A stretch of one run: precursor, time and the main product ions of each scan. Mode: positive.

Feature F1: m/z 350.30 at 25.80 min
mz,intensity
109.144,4
123.123,7
182.193,5
206.218,5
224.180,4
238.254,6
266.248,7
292.320,8
294.330,7
308.327,6
314.324,4
332.365,61
333.315,100

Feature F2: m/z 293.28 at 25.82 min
mz,intensity
85.088,5
95.113,7
97.077,10
109.080,13
111.128,8
123.154,15
135.084,4
137.143,9
139.173,5
149.184,9
151.192,9
163.098,7
165.172,9
167.171,34
177.172,9
179.206,6
191.210,34
205.261,5
209.158,7
235.221,9
275.238,100
275.971,4

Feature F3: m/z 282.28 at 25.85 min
mz,intensity
226.211,4
247.265,59
265.268,100

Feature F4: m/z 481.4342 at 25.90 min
mz,intensity
393.425,9
407.279,6
421.349,10
423.324,8
425.284,6
435.364,18
445.338,14
449.457,5
462.404,6
463.417,100
464.389,22

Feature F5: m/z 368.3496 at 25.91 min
mz,intensity
228.172,10
326.392,5
340.398,100
350.328,46

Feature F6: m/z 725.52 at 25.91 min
mz,intensity
97.100,5
102.067,11
117.090,14
124.080,7
131.070,8
133.085,100
146.093,5
155.099,6
175.096,6
177.111,43
221.137,10

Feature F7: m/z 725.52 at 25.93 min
mz,intensity
221.095,4
341.302,5
355.879,5
377.927,7
385.374,5
574.607,4
590.930,18
673.268,7
695.258,13
707.711,7
708.527,8
717.222,100

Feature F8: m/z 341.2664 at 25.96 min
mz,intensity
117.036,53
139.154,7
187.242,12
217.135,13
221.277,11
229.172,74
235.240,9
239.304,17
253.222,8
257.297,18
263.304,7
267.275,50
268.229,22
269.188,9
271.139,16
279.235,7
281.283,100
285.116,62
287.313,15
295.300,26
310.311,16
324.364,24

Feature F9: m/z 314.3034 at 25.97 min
mz,intensity
296.337,40
297.309,100

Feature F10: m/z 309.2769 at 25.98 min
mz,intensity
95.085,15
97.101,9
109.101,19
111.116,8
113.059,7
123.116,17
137.132,18
141.090,5
151.147,8
165.127,6
165.163,9
179.143,5
179.179,7
183.137,15
193.158,5
193.194,4
207.174,6
221.189,5
263.272,4
273.256,5
291.267,17
309.277,100

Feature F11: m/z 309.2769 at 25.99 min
mz,intensity
95.130,4
97.099,4
109.104,7
111.099,6
123.099,8
137.088,8
151.160,8
165.155,18
179.180,11
183.157,11
193.198,8
197.154,6
207.167,10
211.130,6
221.191,5
225.172,12
239.199,6
253.127,5
263.282,14
273.250,15
291.302,100

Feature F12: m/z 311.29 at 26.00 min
mz,intensity
83.108,5
97.105,11
109.144,10
111.130,8
123.108,13
125.121,8
137.121,8
143.098,5
149.154,11
151.173,13
177.163,8
191.190,17
197.183,5
227.279,4
235.195,5
255.283,8
275.273,42
293.299,100

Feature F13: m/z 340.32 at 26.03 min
mz,intensity
280.343,6
283.314,6
284.300,5
298.307,47
305.367,4
309.341,8
310.280,4
322.299,100
323.373,12

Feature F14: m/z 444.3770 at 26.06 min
mz,intensity
223.285,21
224.180,11
257.324,11
300.305,22
314.060,12
318.274,10
321.371,7
327.243,7
345.309,11
360.357,7
372.309,7
386.318,14
387.256,7
388.235,45
389.274,25
393.463,8
399.396,13
409.343,9
415.341,7
426.389,100
427.333,59
435.984,17

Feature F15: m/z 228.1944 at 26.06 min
mz,intensity
93.069,6
95.085,55
97.064,5
97.100,20
109.101,52
111.080,9
111.116,5
119.085,13
123.116,9
129.090,5
133.101,19
135.116,8
137.096,11
147.116,11
149.132,8
151.111,6
151.147,17
175.147,100
193.158,64
210.184,56
211.168,26
228.195,57

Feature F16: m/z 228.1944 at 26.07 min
mz,intensity
175.172,37
193.160,92
210.261,15
211.169,100

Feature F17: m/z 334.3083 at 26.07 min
mz,intensity
95.085,21
97.100,5
109.101,21
123.116,22
124.111,5
127.111,22
137.132,6
138.127,5
141.127,47
155.142,15
166.158,17
169.158,24
180.174,23
190.158,7
194.153,6
204.174,8
208.169,9
218.190,7
236.200,6
316.299,22
317.282,9
334.309,100

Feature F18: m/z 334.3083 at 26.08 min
mz,intensity
81.081,5
123.112,4
127.111,8
141.132,23
154.149,6
168.162,4
194.185,7
208.199,13
218.198,6
232.194,4
316.359,100
317.302,7

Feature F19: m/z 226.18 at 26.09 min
mz,intensity
173.163,35
191.173,32
208.213,100
209.146,54

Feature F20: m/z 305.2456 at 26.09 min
mz,intensity
95.085,7
107.048,12
109.101,16
111.116,7
119.048,5
123.116,6
133.064,8
135.080,76
147.080,20
149.059,5
149.095,23
151.075,80
161.095,18
163.111,6
165.090,69
175.111,84
177.127,6
179.106,6
189.127,8
203.142,12
217.158,6
305.246,100

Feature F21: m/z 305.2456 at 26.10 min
mz,intensity
109.139,9
135.075,42
139.121,7
149.107,28
151.079,23
161.090,5
165.106,41
175.119,100
177.153,22
189.200,6
203.254,13
217.164,9
231.203,9
287.257,87

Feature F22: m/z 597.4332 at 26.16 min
mz,intensity
579.581,21
580.445,100

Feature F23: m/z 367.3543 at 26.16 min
mz,intensity
95.085,42
97.100,41
99.080,8
109.101,63
111.116,45
113.096,8
121.101,10
123.116,100
125.132,18
135.116,10
137.132,41
141.127,7
149.131,17
151.148,34
163.147,21
165.163,20
177.163,10
191.179,12
193.194,9
205.195,11
255.138,7
311.199,10

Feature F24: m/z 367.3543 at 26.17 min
mz,intensity
95.088,11
97.100,7
109.060,17
111.108,12
123.062,37
125.113,8
137.039,15
139.035,6
151.140,16
165.121,13
179.157,7
191.227,8
205.141,8
207.193,10
233.200,5
307.277,7
311.205,22
323.343,7
331.319,26
340.371,13
349.305,100
350.353,5

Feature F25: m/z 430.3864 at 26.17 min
mz,intensity
311.293,68
312.296,100
315.228,4
430.387,14

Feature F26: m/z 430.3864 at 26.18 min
mz,intensity
163.156,7
173.141,14
209.230,7
226.171,4
227.154,5
228.209,18
244.150,51
311.307,100
312.324,100
375.339,5
385.452,4
413.354,30

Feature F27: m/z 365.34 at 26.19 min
mz,intensity
95.085,35
97.101,21
99.080,10
109.101,72
111.116,22
121.101,15
123.116,100
125.132,10
127.111,9
135.116,12
137.132,37
149.132,13
151.147,32
163.148,13
165.163,22
177.163,12
191.179,15
205.194,12
307.298,44
309.183,11
323.329,34
347.328,40

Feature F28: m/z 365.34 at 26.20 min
mz,intensity
95.115,5
109.080,12
123.074,14
137.045,5
151.141,7
163.070,4
165.140,8
191.231,5
205.193,5
221.161,4
253.186,5
307.285,25
309.216,9
323.401,5
329.287,15
347.360,100

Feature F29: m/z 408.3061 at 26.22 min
mz,intensity
109.094,7
123.089,12
151.176,6
165.187,5
221.165,59
222.171,13
249.166,19
250.160,58
266.143,44
294.223,7
334.316,11
348.385,6
349.274,7
350.345,14
352.427,8
362.323,40
363.296,9
372.357,11
389.373,16
390.381,100
391.327,19
406.326,20

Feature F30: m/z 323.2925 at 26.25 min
mz,intensity
95.085,47
97.100,26
109.101,73
111.116,22
113.059,96
123.080,29
123.116,70
127.075,26
137.096,36
137.132,66
141.090,26
151.111,29
151.147,52
155.106,36
165.126,19
165.163,29
169.122,19
179.142,26
193.194,18
277.288,30
305.282,41
323.292,100

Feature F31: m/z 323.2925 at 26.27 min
mz,intensity
109.129,6
123.107,10
137.164,11
151.128,10
155.116,6
165.182,10
169.145,15
179.203,11
183.211,12
193.210,10
197.147,16
207.202,9
211.164,17
221.221,8
225.206,17
239.214,23
249.264,16
253.234,15
267.231,11
277.322,39
287.309,14
305.306,100

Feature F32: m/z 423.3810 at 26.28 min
mz,intensity
95.085,25
97.101,17
109.101,63
111.080,15
111.116,20
121.101,13
123.116,49
135.116,9
137.095,10
137.132,25
139.111,10
140.143,7
149.059,9
149.132,14
151.147,40
163.148,18
165.163,12
177.163,12
191.179,16
205.194,9
387.361,18
405.371,100

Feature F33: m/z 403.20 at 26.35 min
mz,intensity
217.173,19
329.186,6
347.133,100
357.322,6
367.354,5
384.416,6
385.337,84
386.367,5

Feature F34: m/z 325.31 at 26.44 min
mz,intensity
95.085,55
97.100,36
99.080,13
107.085,12
109.101,65
111.080,14
111.116,26
121.100,22
123.116,57
125.095,11
129.090,14
135.080,10
135.116,19
137.132,29
139.111,10
149.132,23
151.147,16
163.147,15
165.163,10
289.288,11
307.297,10
325.305,100

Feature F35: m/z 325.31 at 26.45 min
mz,intensity
95.125,5
109.128,7
111.130,7
123.112,13
125.157,6
137.085,12
139.151,4
149.140,6
151.142,4
163.170,6
165.186,8
177.185,4
181.157,6
191.207,7
205.171,5
269.222,5
279.294,5
283.271,9
289.302,29
307.319,100
308.344,10

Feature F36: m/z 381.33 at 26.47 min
mz,intensity
137.084,6
325.269,27
335.346,46
345.341,7
363.346,100
381.329,16

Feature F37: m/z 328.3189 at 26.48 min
mz,intensity
95.085,10
97.100,6
109.101,7
111.116,4
123.116,4
267.267,7
310.309,38
311.293,93
328.320,100

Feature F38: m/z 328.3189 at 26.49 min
mz,intensity
310.354,29
311.334,100

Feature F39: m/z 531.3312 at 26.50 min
mz,intensity
109.100,4
140.106,19
204.101,5
265.176,10
377.301,9
404.274,8
419.195,6
419.298,100
473.392,5
475.259,30

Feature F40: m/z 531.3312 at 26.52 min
mz,intensity
419.307,100
471.517,6
473.473,10
475.292,47
495.482,5
512.446,6
513.485,41
514.459,6

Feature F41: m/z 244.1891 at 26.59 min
mz,intensity
95.085,10
97.064,4
97.101,24
107.085,12
111.080,8
111.116,6
121.101,15
123.116,4
125.096,5
163.147,100
181.158,97
198.184,14
209.153,5
227.163,39
244.190,9

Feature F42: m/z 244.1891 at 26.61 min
mz,intensity
163.159,4
181.190,11
198.212,12
216.230,8
227.189,100

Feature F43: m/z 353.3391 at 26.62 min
mz,intensity
95.085,54
97.100,56
109.101,100
111.116,58
121.101,17
123.116,87
125.132,19
127.111,21
135.116,20
137.132,56
149.132,38
151.147,67
163.147,17
165.163,35
177.163,22
191.179,39
193.195,13
211.205,16
293.283,13
317.317,14
335.293,23
335.329,28

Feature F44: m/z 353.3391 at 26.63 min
mz,intensity
97.092,5
109.094,11
111.090,8
123.101,13
125.093,4
137.116,9
149.132,5
151.161,16
165.163,10
177.147,5
191.192,14
193.176,9
233.227,10
251.155,5
293.364,6
297.117,5
309.339,10
317.352,30
335.369,100
336.374,5
353.334,33

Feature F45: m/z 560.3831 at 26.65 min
mz,intensity
205.208,9
220.110,6
419.394,7
446.435,6
447.378,25
448.366,10
473.316,21
497.385,6
500.495,12
501.390,10
502.517,15
503.390,7
504.352,8
515.335,72
516.486,11
524.610,12
525.508,17
528.389,10
530.578,7
541.436,21
542.448,100
543.403,68

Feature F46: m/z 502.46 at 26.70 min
mz,intensity
363.319,56
389.347,9
390.355,100
391.354,4
446.270,6
457.305,5
484.403,27
485.381,19
493.355,7

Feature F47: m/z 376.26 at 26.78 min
mz,intensity
149.145,5
221.171,5
222.226,4
235.235,5
236.224,29
249.255,4
250.213,65
274.319,5
278.282,6
292.363,9
293.204,15
306.382,5
319.287,5
320.221,10
340.374,6
341.201,5
357.364,17
358.351,100
359.348,16

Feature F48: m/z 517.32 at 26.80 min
mz,intensity
377.346,5
404.352,6
405.343,9
415.361,5
443.279,7
457.411,8
459.425,16
460.474,12
461.278,35
471.395,10
472.451,5
473.389,5
481.350,11
485.505,5
498.884,14
499.498,100
500.431,18

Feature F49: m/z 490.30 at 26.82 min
mz,intensity
347.261,6
377.336,4
378.321,25
417.355,6
427.442,5
429.272,7
430.383,9
431.378,5
434.300,13
443.429,4
444.451,6
446.487,5
447.426,8
454.654,6
455.401,10
458.494,6
471.750,15
472.451,87
473.343,100
474.136,5
481.821,30
482.491,4

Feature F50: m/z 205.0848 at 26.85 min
mz,intensity
121.102,8
135.050,59
145.022,5
149.009,100
163.195,13
177.041,6
187.120,16

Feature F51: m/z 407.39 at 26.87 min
mz,intensity
109.082,6
123.088,13
137.065,4
151.120,7
165.215,5
191.160,4
267.291,4
295.241,5
347.263,5
349.349,7
351.256,8
361.404,5
365.245,6
371.365,10
389.367,100
390.338,7

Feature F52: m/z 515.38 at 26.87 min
mz,intensity
403.202,11
441.253,28
459.264,100
497.315,7

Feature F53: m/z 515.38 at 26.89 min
mz,intensity
403.302,8
441.267,21
459.239,100
497.319,30
498.293,9

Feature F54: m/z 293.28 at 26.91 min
mz,intensity
95.134,6
107.102,4
109.097,11
111.112,5
123.134,12
125.127,9
139.168,5
149.189,9
153.126,5
165.160,10
167.169,33
177.200,9
179.214,6
181.179,5
191.202,34
205.241,5
209.260,9
219.200,7
235.243,7
249.236,5
275.300,100

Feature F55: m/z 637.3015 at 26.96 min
mz,intensity
581.334,100
629.031,22

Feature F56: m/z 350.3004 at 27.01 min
mz,intensity
280.252,5
332.364,52
333.301,100

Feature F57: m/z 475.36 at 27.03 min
mz,intensity
417.505,5
418.315,10
419.261,40
457.671,24
458.376,100

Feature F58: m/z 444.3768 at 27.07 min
mz,intensity
123.139,9
181.137,9
223.153,13
257.250,10
272.202,8
300.364,32
311.340,34
318.249,9
345.346,20
368.311,8
370.049,11
371.254,16
372.399,13
381.394,13
386.412,20
388.307,33
409.403,10
412.267,7
425.478,8
426.478,100
427.392,86
435.874,19

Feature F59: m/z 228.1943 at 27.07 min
mz,intensity
93.069,6
95.085,54
97.064,6
97.101,21
109.101,51
111.080,8
111.116,5
119.085,14
123.080,5
123.116,8
133.101,18
135.116,7
137.096,11
147.116,10
149.132,7
151.111,6
151.147,14
175.147,100
193.158,56
210.184,58
211.169,26
228.195,54

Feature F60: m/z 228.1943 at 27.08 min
mz,intensity
175.138,37
193.157,88
211.171,100

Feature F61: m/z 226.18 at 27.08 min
mz,intensity
163.205,4
173.153,35
191.154,36
208.193,100
209.129,54

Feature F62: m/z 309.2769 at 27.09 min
mz,intensity
95.085,27
97.101,14
109.101,33
111.116,14
113.059,12
123.116,31
137.095,9
137.132,34
141.090,7
151.147,16
165.127,9
165.163,15
179.142,8
179.179,12
183.137,22
189.163,8
193.195,6
207.174,11
221.189,7
273.256,10
291.267,26
309.277,100

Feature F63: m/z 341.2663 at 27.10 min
mz,intensity
85.088,5
117.085,5
123.122,5
229.101,19
249.288,9
257.285,7
267.261,31
268.329,4
271.227,5
281.317,22
285.204,14
295.352,5
296.346,13
299.308,35
305.373,9
313.318,10
323.369,100
324.284,11

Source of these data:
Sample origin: Homo sapiens
Instrument: LTQ Orbitrap Velos
Extract: MPLEx chloroform phase (lipids)
Material: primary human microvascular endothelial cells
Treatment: icMERS-CoV infection
Time: 48 h
Method: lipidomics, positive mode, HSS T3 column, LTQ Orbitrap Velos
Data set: Primary human microvascular endothelial cells lipidome response to an icMERS (GNPS)
Keywords: omics, lipidomics, MERS-CoV
